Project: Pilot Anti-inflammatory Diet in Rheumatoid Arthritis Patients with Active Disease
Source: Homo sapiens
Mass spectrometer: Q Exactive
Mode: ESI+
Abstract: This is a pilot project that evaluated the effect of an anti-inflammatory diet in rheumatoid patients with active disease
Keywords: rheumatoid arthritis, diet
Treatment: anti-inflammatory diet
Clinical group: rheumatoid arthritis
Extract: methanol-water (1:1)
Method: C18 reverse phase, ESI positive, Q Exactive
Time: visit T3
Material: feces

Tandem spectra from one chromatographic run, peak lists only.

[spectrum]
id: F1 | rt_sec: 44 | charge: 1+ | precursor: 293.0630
mz abundance
60.9304 50
70.0660 176
84.0817 180
86.0973 118
103.0383 55
166.8138 58
192.1821 58
201.8223 55
206.0817 77
211.2271 56
222.1052 62
234.0766 277
293.0633 1000

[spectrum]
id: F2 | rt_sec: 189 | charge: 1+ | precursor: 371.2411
mz abundance
70.0659 61
72.0813 70
84.0815 81
86.0969 86
110.0182 49
126.0914 112
286.7849 56
371.2411 1000

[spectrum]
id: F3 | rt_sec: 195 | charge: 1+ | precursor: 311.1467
mz abundance
81.0706 89
111.0803 123
116.0710 74
125.0961 109
133.1013 65
171.8804 71
209.1155 86
293.1749 81
294.2436 88
311.1456 1000

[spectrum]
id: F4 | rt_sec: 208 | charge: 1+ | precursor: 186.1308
mz abundance
61.0113 317
62.9906 88
71.0864 42
75.0268 242
77.0062 127
79.0217 500
81.0010 46
83.0862 36
89.0432 36
91.9188 44
93.0371 556
95.0164 238
96.9959 33
107.0530 125
121.0683 51
127.0939 66
140.8996 31
145.1043 312
163.1150 1000
181.1269 60
186.1312 58

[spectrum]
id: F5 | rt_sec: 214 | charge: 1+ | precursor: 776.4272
mz abundance
70.0660 87
72.0819 46
86.0967 106
180.1020 1000
247.0343 49
305.1865 71
472.2440 173

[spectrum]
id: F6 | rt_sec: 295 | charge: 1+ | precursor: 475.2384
mz abundance
80.9485 146
82.9455 1000
437.2637 177
475.2393 91

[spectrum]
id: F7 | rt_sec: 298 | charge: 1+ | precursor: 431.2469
mz abundance
81.0707 83
121.1019 68
375.1606 99
413.2362 797
431.2457 1000

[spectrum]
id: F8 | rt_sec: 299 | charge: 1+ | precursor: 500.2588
mz abundance
57.0447 41
107.9672 1000
177.1503 56
200.1581 51
205.0474 59
226.0335 56
296.3453 50
335.9167 62
400.4465 55
415.2828 109
437.2622 68
457.2340 71
500.2572 111

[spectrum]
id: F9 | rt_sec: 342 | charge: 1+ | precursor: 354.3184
mz abundance
51.0628 95
61.0112 436
62.9906 154
69.8889 119
71.0862 270
75.0267 412
77.0060 336
79.0217 491
93.0373 636
95.0165 1000
97.1240 126
107.0533 173
117.0734 811
124.1642 126
131.0892 705
135.0840 133
156.0623 124
303.9955 118
308.8982 303
312.2879 240
313.2920 418
331.3026 652

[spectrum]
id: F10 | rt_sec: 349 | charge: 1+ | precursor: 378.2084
mz abundance
63.0719 43
212.2321 57
240.0069 58
333.1502 115
335.1672 341
336.1854 84
337.1824 1000
355.1933 454

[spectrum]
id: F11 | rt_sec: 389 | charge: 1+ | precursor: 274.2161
mz abundance
106.0869 57
109.0757 63
117.9784 62
151.9408 114
176.1437 67
187.8839 69
204.1391 157
218.8447 70
220.0778 70
220.0978 90
251.8661 139
274.2166 1000

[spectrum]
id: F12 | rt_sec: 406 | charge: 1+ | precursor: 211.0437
mz abundance
64.9071 37
77.9596 36
119.9574 1000
137.9678 343
150.0664 82
151.0117 82
152.0068 788
168.0770 151
169.0804 104
169.9846 70
187.9946 181
199.2382 52

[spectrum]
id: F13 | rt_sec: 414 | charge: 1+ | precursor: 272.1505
mz abundance
146.9739 68
230.1402 413
231.1242 183
272.1505 1000

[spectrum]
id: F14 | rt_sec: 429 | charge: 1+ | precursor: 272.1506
mz abundance
148.0862 98
230.1399 454
231.1243 232
272.1505 1000

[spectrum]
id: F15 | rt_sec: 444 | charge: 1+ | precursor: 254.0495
mz abundance
60.9346 164
88.0823 156
98.9486 171
101.0282 221
152.0065 190
195.0125 1000
209.9795 195
219.0408 159

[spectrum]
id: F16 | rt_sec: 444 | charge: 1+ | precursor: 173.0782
mz abundance
87.0197 162
91.9389 30
130.0250 80
131.0648 62
173.0794 1000

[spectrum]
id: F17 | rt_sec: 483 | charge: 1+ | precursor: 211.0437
mz abundance
86.0915 57
96.9115 51
119.9577 81
128.9794 56
143.0544 57
151.0115 184
152.0068 1000
168.0766 145
170.0305 132

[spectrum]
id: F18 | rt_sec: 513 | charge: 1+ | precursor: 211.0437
mz abundance
86.9578 56
97.1177 60
151.0112 135
152.0067 1000
168.0773 111
170.0298 134
203.0706 71

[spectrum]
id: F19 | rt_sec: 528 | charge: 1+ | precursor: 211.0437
mz abundance
68.9065 61
73.9225 67
119.9581 80
151.0116 189
152.0070 1000
168.0766 101
169.0801 106
170.0305 255

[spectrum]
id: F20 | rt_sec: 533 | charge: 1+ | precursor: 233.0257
mz abundance
53.9709 51
63.0321 47
83.0611 65
87.9775 620
104.0087 1000
105.0039 105
137.0946 65
147.0144 205
148.0881 69
150.0665 222
151.0688 62
225.2451 56

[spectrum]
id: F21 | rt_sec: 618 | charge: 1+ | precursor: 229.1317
mz abundance
106.0404 55
147.0677 73
147.0794 133
187.0979 287
188.1057 1000
